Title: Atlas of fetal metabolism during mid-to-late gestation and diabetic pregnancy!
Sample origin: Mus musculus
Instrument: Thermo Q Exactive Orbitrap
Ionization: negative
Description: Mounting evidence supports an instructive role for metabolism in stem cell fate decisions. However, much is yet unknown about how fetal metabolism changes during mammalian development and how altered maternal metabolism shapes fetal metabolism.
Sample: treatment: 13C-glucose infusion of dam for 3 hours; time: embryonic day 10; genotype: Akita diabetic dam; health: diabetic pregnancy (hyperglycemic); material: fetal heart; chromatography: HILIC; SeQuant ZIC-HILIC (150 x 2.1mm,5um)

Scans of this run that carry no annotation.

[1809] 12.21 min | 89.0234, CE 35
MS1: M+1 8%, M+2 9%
over 30%	89.0233
5 to 30%	73.0104
up to 5%	87.0077,70.0294,60.9919,59.0128,58.9792,52.8936

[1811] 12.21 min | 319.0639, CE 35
over 30%	145.0975
5 to 30%	172.9570,154.9467
up to 5%	300.8975,203.2220,145.0477

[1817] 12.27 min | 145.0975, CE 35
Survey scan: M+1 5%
over 30%	145.0975
up to 5%	101.0597,100.9847,56.9947

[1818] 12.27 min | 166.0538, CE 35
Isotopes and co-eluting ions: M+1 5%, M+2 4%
over 30%	166.0537,79.9562
up to 5%	122.0322,122.0237,80.9640

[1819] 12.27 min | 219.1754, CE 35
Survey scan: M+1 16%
over 30%	219.1755
up to 5%	215.0357,157.0135,145.9765,145.0976,99.9704

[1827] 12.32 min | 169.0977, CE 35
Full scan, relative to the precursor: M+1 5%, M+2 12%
over 30%	169.0975
5 to 30%	125.0961,65.0101

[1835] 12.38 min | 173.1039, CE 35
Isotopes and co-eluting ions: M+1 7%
over 30%	131.0816
5 to 30%	173.1039,154.9592,154.9467
up to 5%	156.0772

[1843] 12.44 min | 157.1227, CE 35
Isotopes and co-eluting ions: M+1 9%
over 30%	157.1228,90.9703
5 to 30%	74.9926
up to 5%	113.0601,111.0486,104.0112,90.9950,78.9580,69.0988

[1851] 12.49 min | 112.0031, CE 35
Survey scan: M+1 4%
over 30%	112.0031
5 to 30%	84.0079
up to 5%	68.0129

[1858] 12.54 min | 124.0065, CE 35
over 30%	124.0066,79.9561

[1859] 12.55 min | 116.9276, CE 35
over 30%	116.9276
5 to 30%	99.9248,74.9927,73.0283,60.9919
up to 5%	72.9685,71.0490,59.0128

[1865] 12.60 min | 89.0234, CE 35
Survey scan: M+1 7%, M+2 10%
over 30%	89.0233
up to 5%	73.0102,59.0124

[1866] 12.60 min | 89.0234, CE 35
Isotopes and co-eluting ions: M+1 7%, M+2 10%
over 30%	74.9896
5 to 30%	75.9608,69.7049,59.0126

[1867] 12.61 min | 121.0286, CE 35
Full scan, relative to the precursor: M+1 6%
over 30%	121.0286
5 to 30%	94.9920,93.0339
up to 5%	108.0206

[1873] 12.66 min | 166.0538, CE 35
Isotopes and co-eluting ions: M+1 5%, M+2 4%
over 30%	166.0537,79.9562
up to 5%	122.0318,80.9640

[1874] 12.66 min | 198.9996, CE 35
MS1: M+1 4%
over 30%	128.9960
5 to 30%	180.9434,146.9866,68.9946,67.0289,58.9927
up to 5%	176.9417,154.9594,130.9915,111.0188,111.0080,67.0178

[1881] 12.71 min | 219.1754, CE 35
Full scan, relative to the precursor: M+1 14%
over 30%	219.1755
up to 5%	219.2598,219.1302,219.1011

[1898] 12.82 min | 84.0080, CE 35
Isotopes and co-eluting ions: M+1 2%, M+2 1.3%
over 30%	78.0662,65.6400

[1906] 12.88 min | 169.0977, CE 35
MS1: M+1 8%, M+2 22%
over 30%	169.0978
5 to 30%	125.0962,71.0127,54.0066

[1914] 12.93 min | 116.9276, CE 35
over 30%	116.9275
5 to 30%	99.9247,74.9926,73.0282,72.9685,60.9919
up to 5%	99.0080,90.9702

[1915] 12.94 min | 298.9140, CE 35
over 30%	280.9034
5 to 30%	298.9148,232.9245,214.9138
up to 5%	188.1405,114.9995,95.0245,76.9721

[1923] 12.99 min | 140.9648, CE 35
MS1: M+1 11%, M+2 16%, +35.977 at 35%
over 30%	74.9926
up to 5%	140.9647,78.9578

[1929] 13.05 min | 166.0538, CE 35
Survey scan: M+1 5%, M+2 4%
over 30%	166.0537,79.9562
up to 5%	122.0319,80.9641

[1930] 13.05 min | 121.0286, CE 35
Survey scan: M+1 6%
over 30%	121.0285,94.9920
5 to 30%	93.0334
up to 5%	75.0986

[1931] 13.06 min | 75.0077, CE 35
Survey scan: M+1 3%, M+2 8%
over 30%	75.0076
5 to 30%	72.9920
up to 5%	60.5217

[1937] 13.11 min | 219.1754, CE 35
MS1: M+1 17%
over 30%	219.1755
up to 5%	78.9580

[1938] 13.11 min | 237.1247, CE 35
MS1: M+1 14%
over 30%	237.1247
5 to 30%	193.1340,166.0535,78.9580,59.0126
up to 5%	218.9103,114.9888,108.9902

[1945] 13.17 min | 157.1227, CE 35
over 30%	157.1228,90.9703
5 to 30%	74.9928
up to 5%	133.0173,113.0596,90.9922

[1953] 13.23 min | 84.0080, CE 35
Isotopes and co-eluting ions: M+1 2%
over 30%	72.0954,70.1976,58.5834,58.4763

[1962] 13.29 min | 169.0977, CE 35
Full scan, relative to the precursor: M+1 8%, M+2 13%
over 30%	169.0979
5 to 30%	150.9381,125.0963,94.0606,71.0126,63.0380
